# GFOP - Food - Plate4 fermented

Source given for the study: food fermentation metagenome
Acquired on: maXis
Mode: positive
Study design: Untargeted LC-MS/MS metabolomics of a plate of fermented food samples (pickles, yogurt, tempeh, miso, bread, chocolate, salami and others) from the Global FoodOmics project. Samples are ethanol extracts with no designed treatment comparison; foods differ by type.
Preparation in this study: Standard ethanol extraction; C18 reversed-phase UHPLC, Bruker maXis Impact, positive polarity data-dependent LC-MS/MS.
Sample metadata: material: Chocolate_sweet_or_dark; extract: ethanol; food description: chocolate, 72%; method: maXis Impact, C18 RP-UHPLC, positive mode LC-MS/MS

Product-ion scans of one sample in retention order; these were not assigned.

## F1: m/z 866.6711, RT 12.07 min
866.671 100

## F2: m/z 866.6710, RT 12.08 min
866.477 1
866.532 2
866.670 100

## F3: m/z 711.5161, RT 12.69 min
643.526 100
644.530 38
645.540 14
709.487 44
709.737 58
709.986 42

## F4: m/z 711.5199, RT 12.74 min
380.242 6
438.786 6
643.529 29
644.530 18
709.490 52
709.560 6
709.740 100
709.988 68
